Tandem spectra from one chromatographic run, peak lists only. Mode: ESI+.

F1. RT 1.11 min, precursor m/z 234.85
strong (>30%): 46.81 100.76 131.49 133.36 133.93 150.90 152.89 156.91 168.90 176.92 178.84 180.03 180.85 192.88 198.85 204.01 214.91 222.85

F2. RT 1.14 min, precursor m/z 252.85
strong (>30%): 198.85 216.84 234.85 252.85
medium (5-30%): 76.91 119.88 129.27 138.91 151.98 158.86 165.85 194.83 197.64 217.84 235.83 235.86 236.85 239.83

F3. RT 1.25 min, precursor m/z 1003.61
strong (>30%): 850.32 943.60 943.69 944.60 989.60
medium (5-30%): 931.53
weak (<5%): 924.15

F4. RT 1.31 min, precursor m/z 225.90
strong (>30%): 63.59 104.92 113.92 116.89 120.90 122.91 129.99 134.89 138.91 148.86 156.91 172.82 174.91 177.01 182.96 184.89 202.89
medium (5-30%): 76.22

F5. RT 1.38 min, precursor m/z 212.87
strong (>30%): 49.19 89.92 97.92 105.09 106.92 108.91 115.92 116.51 116.89 122.92 124.92 133.93 134.89 136.90 159.90 174.98 194.83 206.34

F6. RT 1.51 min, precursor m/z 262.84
strong (>30%): 100.11 115.92 172.80 173.34 182.91 185.34 190.84 198.85 200.84 209.86 220.38 226.84 234.85 237.79 238.82
medium (5-30%): 155.38 200.87 234.90

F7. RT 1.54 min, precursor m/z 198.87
strong (>30%): 52.43 83.57 89.62 94.36 111.74 120.90 122.84 126.98 134.89 138.89 140.90 149.47 156.90 158.91 174.90 175.90 176.90 198.88

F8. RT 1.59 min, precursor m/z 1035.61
strong (>30%): 114.99 943.59
medium (5-30%): 115.99 452.86 801.73 803.37 804.05 825.36 902.37 944.58 944.69 945.61

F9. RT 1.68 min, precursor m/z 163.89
strong (>30%): 98.42 106.92 115.92 115.93 116.92 124.92 125.43 126.92 132.90 133.93 137.91 142.93
medium (5-30%): 97.95 116.88 118.89 134.89 138.43 138.89

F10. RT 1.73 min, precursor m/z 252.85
strong (>30%): 166.86 198.84 200.85 208.84 216.85 234.85 236.85 252.85
medium (5-30%): 150.90 158.87 174.91 180.84 191.86 193.86 201.84 210.84 212.95 235.86

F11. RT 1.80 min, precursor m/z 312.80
strong (>30%): 69.68 117.25 129.84 149.00 233.84 258.78 260.81 261.77 269.80 270.80 272.32 276.88 281.78 294.80 297.77 298.77 300.77 312.80

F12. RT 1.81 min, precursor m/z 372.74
strong (>30%): 134.89 157.55 178.95 214.83 216.80 254.82 275.81 276.73 309.72 336.73 336.78 337.25 354.62 354.74 372.75
medium (5-30%): 278.77 342.73 357.72

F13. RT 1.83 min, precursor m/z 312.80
strong (>30%): 267.81 276.79 294.80
medium (5-30%): 115.83 126.04 203.31 203.82 232.86 248.97 252.80 258.79 260.78 262.75 265.77 269.29 269.81 277.79 295.79

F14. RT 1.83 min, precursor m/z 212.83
strong (>30%): 97.92 106.92 115.92 116.92 124.92 125.93 131.88 133.92 134.42 134.92 140.90 142.93 143.42 143.88 152.89 154.40 172.90 184.90

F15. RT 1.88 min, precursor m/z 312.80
strong (>30%): 149.00 176.82 205.82 205.86 206.91 214.83 216.79 224.82 242.35 246.82 258.80 263.79 270.81 276.80 294.80 295.08 296.79 308.48

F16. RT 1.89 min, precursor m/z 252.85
strong (>30%): 92.57 118.89 130.95 132.48 182.85 192.87 198.85 199.84 200.84 206.95 216.84 218.85 230.83 234.03 234.85 234.88 235.85 236.86

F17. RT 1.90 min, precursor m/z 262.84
strong (>30%): 59.57 84.93 96.95 120.92 137.40 147.74 150.00 155.85 170.89 183.91 191.86 198.85 213.85 216.07 216.85 217.94 224.34 234.85

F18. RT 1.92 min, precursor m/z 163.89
strong (>30%): 53.59 88.92 94.03 97.92 106.92 127.89 133.92 142.92 145.89 146.39 156.41
medium (5-30%): 116.88 134.89 138.89

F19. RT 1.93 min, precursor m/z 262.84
strong (>30%): 75.26 103.54 134.89 164.91 165.90 171.93 180.85 183.92 198.85 200.84 205.84 212.84 213.84 216.85 221.38 235.85 246.84 252.31

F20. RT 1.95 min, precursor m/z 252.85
strong (>30%): 158.86 198.84 200.84 216.85 234.85 252.85
medium (5-30%): 89.63 146.87 148.95 150.43 157.18 166.89 178.86 206.31 217.86 218.84 230.83 236.85

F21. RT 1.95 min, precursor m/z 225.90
strong (>30%): 120.90 125.94 134.88 134.94 140.90 142.01 144.86 156.91 174.91 184.89 188.89
medium (5-30%): 102.93 138.72 138.91 147.92 166.89 169.85 174.89

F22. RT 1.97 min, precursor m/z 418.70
strong (>30%): 150.94 223.86 236.81 284.76 286.77 298.84 310.75 329.76 341.09 358.76 359.09 384.68 388.68
medium (5-30%): 243.44 244.89 334.43 336.66 337.75

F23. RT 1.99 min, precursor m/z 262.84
strong (>30%): 98.42 142.89 152.93 174.82 183.86 183.90 196.87 198.85 214.85 216.85 226.37 234.85 236.84
medium (5-30%): 164.91 168.39 178.86 217.85 234.79

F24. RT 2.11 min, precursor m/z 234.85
strong (>30%): 98.21 110.63 136.07 146.87 150.90 156.87 194.83 195.85 196.86 198.85 200.84 216.85 218.85 234.85 234.88
medium (5-30%): 120.93 133.92 180.85

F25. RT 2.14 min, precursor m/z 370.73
strong (>30%): 57.69 152.89 177.32 205.77 214.92 234.78 275.75 281.72 301.78 305.74 316.68 318.73 336.77 341.09 346.72 352.67 352.74 354.73

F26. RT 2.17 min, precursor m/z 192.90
strong (>30%): 86.94 105.92 108.90 109.97 112.94 116.89 134.89 174.90 183.87 188.90
medium (5-30%): 92.92 135.00 140.88 152.89 158.91 165.92 169.92 180.84

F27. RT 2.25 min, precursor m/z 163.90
strong (>30%): 88.92 97.92 103.96 106.92 107.92 108.90 115.92 116.88 117.92 124.92 125.42 126.92 133.92 142.92 143.92 144.92 154.89 163.89

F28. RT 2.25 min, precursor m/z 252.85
strong (>30%): 108.77 156.86 198.85 216.85 234.85 236.85
medium (5-30%): 48.62 90.37 106.96 147.91 163.87 173.86 180.39 199.84 218.85 230.84 234.79 239.83

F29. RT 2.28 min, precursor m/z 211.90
strong (>30%): 111.91 133.92
medium (5-30%): 45.10 90.53 115.96 124.93 125.93 134.88 136.86 136.89 138.91 142.93 146.77 146.90 150.90 154.89 159.90 163.89

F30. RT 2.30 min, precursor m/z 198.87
strong (>30%): 45.38 97.19 115.82 116.88 134.89 138.89 145.42 156.90 157.91 170.90 174.90 176.91
medium (5-30%): 57.58 122.89 139.90 152.88 166.88 176.93

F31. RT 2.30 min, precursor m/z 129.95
strong (>30%): 100.67 116.88

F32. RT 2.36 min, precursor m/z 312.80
strong (>30%): 125.01 294.80 296.80
medium (5-30%): 115.91 118.99 200.86 239.84 252.82 254.81 258.80 260.83 264.14 266.77 270.31 276.79 283.31 291.03 295.07

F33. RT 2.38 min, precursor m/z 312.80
strong (>30%): 50.52 117.88 136.99 146.91 162.90 198.83 246.09 251.03 258.79 260.79 260.83 276.79 277.79 278.78 278.83 291.78 294.79 312.80

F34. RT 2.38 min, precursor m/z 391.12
strong (>30%): 148.96 176.87 200.84 202.97 274.76 283.75 292.78 314.74 318.73 332.72 336.72 352.23 354.75 356.73 357.74 365.73 368.72 374.68

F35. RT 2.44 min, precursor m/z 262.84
strong (>30%): 50.10 106.92 112.88 129.90 129.99 130.94 139.06 148.95 150.86 153.16 158.78 198.85 204.33 216.85 218.84 218.87 234.85 236.85

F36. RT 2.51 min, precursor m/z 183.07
strong (>30%): 97.92 106.92 115.92 116.92 124.92 133.92 134.88 134.92 139.52 142.93 154.88 163.90 172.89
medium (5-30%): 84.50 88.91 108.92 144.42 174.90

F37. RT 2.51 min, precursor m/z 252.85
strong (>30%): 67.34 96.14 192.36 195.85 197.39 198.84 199.85 216.85 234.85 235.84 248.84
medium (5-30%): 138.91 139.84 150.90 156.88 167.85 201.85 230.82

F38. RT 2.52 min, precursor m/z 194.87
strong (>30%): 76.93 87.90 121.88 128.89 133.92 135.00 138.89 140.91 140.99 142.93 148.96 152.88 156.90 158.90 165.42 174.90 192.91 193.03

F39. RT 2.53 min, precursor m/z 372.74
strong (>30%): 144.05 209.86 230.82 243.30 250.84 273.83 285.25 299.79 302.80 310.74 313.07 318.73 318.77 354.74 354.80 355.97 372.74
medium (5-30%): 118.60

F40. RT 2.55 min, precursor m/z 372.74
strong (>30%): 114.99 127.99 229.84 261.81 301.30 307.71 336.74 354.74 355.75 368.59
medium (5-30%): 248.83 318.73 338.72 346.73 347.73 348.72 357.40 368.77

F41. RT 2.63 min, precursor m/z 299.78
strong (>30%): 184.89 194.83 195.83 200.91 213.85 221.78 230.83 239.84 242.83 248.83 254.31 256.80 262.79 282.79 290.78
medium (5-30%): 118.98 136.01 145.95

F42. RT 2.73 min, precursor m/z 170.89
strong (>30%): 98.43 102.09 110.93 116.89 117.01 124.97 128.02 131.95 133.93 134.89
medium (5-30%): 57.80 100.92 107.99 109.78 111.99 129.95 135.89 170.88

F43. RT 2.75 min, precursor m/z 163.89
strong (>30%): 88.92 89.94 97.92 115.92 116.92 119.98 120.03 122.95 124.93 125.92 128.89 133.93 134.89 134.92 142.93 145.41 147.99 163.89

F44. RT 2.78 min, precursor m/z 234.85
strong (>30%): 91.43 97.95 113.68 168.85 234.85
medium (5-30%): 67.33 130.95 133.93 150.90 150.92 157.91 165.23 167.84 176.91 198.84 215.34 216.85 218.85

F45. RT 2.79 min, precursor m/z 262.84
strong (>30%): 94.67 131.95 147.34 148.90 153.89 154.90 155.88 160.99 180.85 192.87 198.85 208.83 216.81 218.86 220.86 234.85 244.83 252.86

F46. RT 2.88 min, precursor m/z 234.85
strong (>30%): 45.03 168.91 170.90 174.91 175.87 182.84 184.83 195.33 198.07 198.84 198.88 200.91 208.85 234.85
medium (5-30%): 126.93 156.91 216.85 217.51

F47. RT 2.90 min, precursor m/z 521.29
strong (>30%): 168.91 242.45 377.72 381.69 386.34 387.69 388.68 417.74 431.09 433.29 439.64 442.29 451.30 474.61 480.27 498.29 507.78 517.07

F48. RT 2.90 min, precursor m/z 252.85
strong (>30%): 124.81 131.55 183.84 184.86 187.84 198.84 216.84 221.00 234.85 236.86 252.85
medium (5-30%): 102.24 156.90 158.86 176.90 182.86 230.84 235.85

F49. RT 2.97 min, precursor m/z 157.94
strong (>30%): 88.91 89.42 90.91 106.92 107.92 115.92 116.89 120.89 124.93 133.93 134.42 134.88 135.92 138.88 138.92 142.92 148.94 152.89

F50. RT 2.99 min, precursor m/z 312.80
strong (>30%): 68.94 119.01 136.96 151.99 160.91 191.89 198.97 212.37 223.35 229.99 233.34 259.78 269.80 272.77 276.80 278.81 294.80 312.80

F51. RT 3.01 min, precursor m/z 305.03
strong (>30%): 116.42 123.06 130.95 140.93 141.86 144.86 152.96 158.03 177.84 208.83 218.84 239.85 240.10 244.83 263.79 264.27 285.05 305.03

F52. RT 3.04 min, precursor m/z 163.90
strong (>30%): 74.93 103.91 118.88 120.89 133.92 134.88 134.96 142.92 163.90
medium (5-30%): 46.33 152.27 160.38

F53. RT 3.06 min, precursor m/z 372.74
strong (>30%): 90.75 91.82 200.10 208.94 226.01 269.81 289.01 291.39 294.30 308.78 310.76 318.73 331.54 336.74 354.81 356.73 372.58 372.74

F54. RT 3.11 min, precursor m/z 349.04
strong (>30%): 349.04
medium (5-30%): 112.45 135.96 169.94 190.99 212.82 239.93 247.25 253.82 263.03 263.82 269.82 278.94 294.91 298.77 304.77 329.25 346.55

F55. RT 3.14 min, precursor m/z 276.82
strong (>30%): 198.85 198.87 208.95 216.86 234.86 252.86
medium (5-30%): 55.78 86.05 93.08 102.96 120.98 154.87 162.89 182.84 192.98 212.84 218.84 230.83

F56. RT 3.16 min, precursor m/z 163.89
strong (>30%): 88.92 91.02 106.24 107.42 121.89 128.39 133.92 156.90
medium (5-30%): 128.79 134.89 143.42 147.04 148.88 150.89 152.89 153.26

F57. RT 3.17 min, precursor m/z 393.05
strong (>30%): 200.99 218.91 243.92 248.77 258.49 295.36 297.36 298.32 298.96 354.73 393.05
medium (5-30%): 66.28 122.96 148.96 216.80 216.94 240.93 370.72

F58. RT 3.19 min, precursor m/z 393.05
strong (>30%): 393.05
medium (5-30%): 47.40 110.02 148.96 149.96 214.82 215.01 217.01 234.85 247.94 316.71 318.00 335.71 336.74 338.74 353.33 354.72 391.09

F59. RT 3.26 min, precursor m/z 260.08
strong (>30%): 134.81 136.89 160.01 164.90 174.87 178.84 178.86 180.84 182.92 198.85 200.84 201.03 201.95 216.85 234.85 236.86 237.85 244.83

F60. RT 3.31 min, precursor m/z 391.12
strong (>30%): 148.96 167.04 170.94 193.00 210.04 233.04 251.84 252.90 264.76 269.81 288.77 298.76 314.72 316.74 335.47 339.71 369.35 389.08

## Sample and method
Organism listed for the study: Bryozoans and Tunicates
MS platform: maXis
Preparation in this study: Extracted with ethyl acetate and methanol; UPLC-MS/MS on a Bruker maXis qTOF.
Study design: Benthic interaction samples (mostly bryozoans and tunicates) were collected from ARMS plates in Moorea.
Setting: ARMS plates, Moorea, Pacific Ocean
Method: UPLC-MS/MS qTOF maXis
Extract: ethyl acetate and methanol
Study: Moorea Interactions 2014 UPLC-MS/MS qTOF Maxis
Keywords: Test complete submission
